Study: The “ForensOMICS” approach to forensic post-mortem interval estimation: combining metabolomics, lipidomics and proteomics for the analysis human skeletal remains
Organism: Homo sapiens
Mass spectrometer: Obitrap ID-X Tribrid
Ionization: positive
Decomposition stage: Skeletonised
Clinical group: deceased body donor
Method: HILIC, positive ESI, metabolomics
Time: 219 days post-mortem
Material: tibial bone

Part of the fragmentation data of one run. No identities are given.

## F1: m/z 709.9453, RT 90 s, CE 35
87.044:25 89.060:100 130.012:13 133.086:71 135.000:13 177.113:15 383.144:16 384.146:22 406.909:14 420.726:13 439.207:17 496.273:42 511.781:13 552.336:19 608.397:32 660.054:17 664.461:40

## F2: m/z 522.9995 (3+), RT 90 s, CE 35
133.085:61 138.149:11 139.876:10 144.653:10 148.112:11 155.099:11 173.459:100 177.111:36 177.748:15 190.689:12 199.124:20 221.137:22 223.274:12 237.671:13 256.829:13 266.926:12 271.726:14 289.027:12 316.561:13 472.169:14 633.857:15 723.442:21 1341.698:17 1468.611:15

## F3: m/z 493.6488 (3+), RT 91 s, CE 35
133.085:53 171.418:16 173.460:100 177.111:32 199.124:14 221.138:30 258.274:14 284.980:15 318.793:17 353.215:19 497.049:16 543.590:15 618.241:17

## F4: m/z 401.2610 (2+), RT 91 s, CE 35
89.059:53 89.557:19 99.892:22 104.228:24 127.977:36 133.085:49 147.337:37 147.347:60 147.355:88 147.365:80 147.375:56 147.385:42 151.643:36 166.815:36 173.460:100 177.083:36 239.843:43 261.659:41 368.136:48 405.091:51 754.504:55

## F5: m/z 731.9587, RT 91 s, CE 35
87.044:25 89.060:100 117.091:27 130.051:17 130.935:19 133.086:71 137.058:17 177.113:36 199.126:18 252.896:16

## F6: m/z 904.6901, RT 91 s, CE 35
96.890:29 96.941:27 101.121:32 133.086:66 144.045:50 171.204:52 233.849:53 287.932:59 342.083:70 458.675:56 513.439:72 653.250:70 888.671:100

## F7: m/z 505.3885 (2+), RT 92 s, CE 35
103.357:8 108.609:6 109.960:6 110.306:6 130.605:8 131.044:9 133.085:74 144.772:8 173.460:100 177.112:53 184.747:9 196.026:9 199.125:16 221.138:25 250.004:9 309.191:10 362.222:35 362.722:13 496.876:13 608.379:15 652.406:13 667.535:12

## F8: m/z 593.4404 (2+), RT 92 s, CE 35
109.418:22 116.086:30 117.390:28 133.085:100 147.336:35 147.345:61 147.354:78 147.363:80 147.372:43 147.381:53 152.335:30 156.749:32 158.357:38 163.300:36 167.058:31 173.463:61 173.761:33 177.543:37 187.837:38 214.501:35 221.137:66 228.535:36 252.286:38 432.169:47 529.007:45 584.505:41 623.024:38 626.190:48 747.948:39 794.176:45 841.480:39 957.838:43 998.246:45 998.702:45 1115.455:48 1123.824:43

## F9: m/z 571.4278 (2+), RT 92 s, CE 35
114.571:9 133.085:100 159.548:12 173.460:51 177.111:57 182.526:15 196.066:13 198.126:14 221.137:15 242.454:14 290.840:15 416.182:14 688.349:14 839.458:16

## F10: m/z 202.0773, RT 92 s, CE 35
59.997:3 63.994:3 80.976:3 110.113:3 202.077:100

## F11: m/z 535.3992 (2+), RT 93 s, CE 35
106.268:10 110.702:9 113.142:10 114.196:11 117.090:15 118.179:10 133.085:32 136.546:12 143.632:11 152.785:14 172.725:12 173.455:39 173.465:100 177.111:23 191.929:13 196.085:13 227.587:12 277.041:19 724.908:15

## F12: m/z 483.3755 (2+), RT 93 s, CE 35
110.984:13 116.121:14 119.036:14 120.985:12 126.209:15 127.029:13 128.849:14 133.085:60 133.919:18 134.285:17 136.488:16 142.748:15 152.099:18 162.939:16 173.455:69 173.465:100 177.112:65 209.720:17 217.884:19 221.138:23 283.175:23 291.824:22 340.208:56 370.451:20 385.155:22 761.493:21 890.078:26

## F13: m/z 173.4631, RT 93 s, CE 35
59.088:96 85.953:91 104.863:91 154.147:100

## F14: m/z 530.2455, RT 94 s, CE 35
94.679:33 114.615:33 116.406:37 142.227:38 165.335:37 173.460:100 250.736:37 356.268:43 395.844:42

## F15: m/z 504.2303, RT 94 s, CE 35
81.069:61 89.060:100 123.112:70 131.040:84 369.839:75

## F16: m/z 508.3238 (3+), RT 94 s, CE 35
133.085:50 146.339:10 147.625:9 147.716:9 149.553:8 166.506:10 173.460:100 173.898:9 177.111:31 181.960:9 196.330:10 203.771:9 207.204:10 221.137:23 265.165:10 272.246:10 284.703:12 305.059:10 342.948:11 355.664:11 365.248:12 378.962:11 379.167:31 435.228:36 491.291:69 491.430:36 535.848:13 635.892:11 1137.616:12

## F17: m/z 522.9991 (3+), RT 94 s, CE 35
131.330:8 133.085:47 136.183:8 136.965:7 148.690:9 173.462:100 177.111:32 199.124:10 201.697:12 204.612:10 221.137:17 242.091:11 271.983:10 315.607:11 316.670:11 325.414:10 426.271:11 575.388:11 621.258:12 730.019:11 794.423:15 865.099:11 939.114:13 1204.762:13 1482.756:13

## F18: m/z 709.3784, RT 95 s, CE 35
327.080:11 328.083:8 383.143:18 384.147:18 439.206:21 440.209:33 495.269:33 496.208:1 496.229:2 496.272:66 551.331:12 552.335:36 607.394:9 608.309:1 608.398:52 663.458:6 664.329:1 664.361:2 664.392:2 664.461:100

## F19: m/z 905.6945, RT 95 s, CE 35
96.123:12 104.042:12 133.085:39 152.199:24 213.149:19 218.021:18 228.796:22 239.094:22 240.872:19 299.061:36 355.070:56 359.027:36 418.912:27 429.087:44 482.424:25 532.384:21 536.588:25 555.910:28 595.643:26 888.676:31 905.692:100

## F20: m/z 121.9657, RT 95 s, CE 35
60.026:71 64.883:70 66.066:100 94.065:86 102.011:67 118.136:64

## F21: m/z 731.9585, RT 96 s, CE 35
82.922:19 85.931:25 89.060:100 133.086:93 149.111:21 174.196:19 177.112:45 196.975:19 202.977:19 285.694:21 474.286:20 567.444:23

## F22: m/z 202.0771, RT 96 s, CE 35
56.082:3 64.883:3 111.977:3 124.068:4 154.831:3 202.077:100

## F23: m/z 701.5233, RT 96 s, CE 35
87.044:60 115.071:31 115.075:64 117.091:100 155.965:29 156.021:29 175.133:57 228.061:29 233.175:43 291.217:35 299.063:31 306.733:30 601.143:33 671.169:34

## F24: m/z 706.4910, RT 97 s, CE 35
89.060:6 116.934:6 117.091:7 259.148:6 327.078:14 383.143:32 439.206:51 495.269:100 551.331:38 607.394:47 663.457:85

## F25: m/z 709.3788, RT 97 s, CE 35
102.958:1 327.080:4 328.083:4 357.373:1 383.143:10 384.147:8 439.206:14 440.210:17 495.269:21 496.272:47 523.964:1 551.332:10 552.335:31 574.560:1 607.394:8 608.338:1 608.398:52 663.458:7 664.461:100 709.382:1

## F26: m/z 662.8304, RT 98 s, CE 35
120.937:2 131.981:2 146.048:2 147.116:3 171.046:3 203.233:2 251.046:5 307.108:3 327.077:77 355.418:2 383.140:93 439.202:78 439.238:3 466.559:2 474.251:3 495.264:100 551.326:37 607.388:45 608.740:2

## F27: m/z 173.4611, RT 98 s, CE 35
51.599:39 54.717:36 54.738:36 57.621:31 66.863:37 73.060:40 76.304:32 80.552:32 83.115:30 107.392:38 120.312:36 122.993:34 147.345:48 147.355:64 147.366:62 147.375:43 165.303:34 167.405:34 173.460:100

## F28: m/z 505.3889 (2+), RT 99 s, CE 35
99.673:7 107.292:7 107.410:6 111.116:15 117.090:15 127.299:8 133.085:100 135.116:9 144.277:9 159.749:13 169.821:11 171.137:28 173.456:43 173.466:40 177.111:50 177.432:16 194.435:12 195.819:12 219.996:11 221.138:21 223.996:12 225.544:12 243.686:11 312.141:12 337.998:13 347.111:12 362.222:35 373.381:13 391.394:28 409.403:18 563.507:15

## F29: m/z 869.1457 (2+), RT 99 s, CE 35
143.983:30 147.342:56 147.351:51 147.360:60 147.369:54 147.378:46 173.462:70 175.132:84 185.540:30 200.105:36 203.898:37 217.862:34 229.136:36 233.174:100 235.690:32

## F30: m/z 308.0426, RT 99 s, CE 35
65.087:10 77.016:7 121.847:7 131.152:8 170.099:7 180.044:23 185.805:8 204.087:85 218.005:9 234.036:12 242.979:8 266.008:10 284.019:26 285.027:100 308.042:11
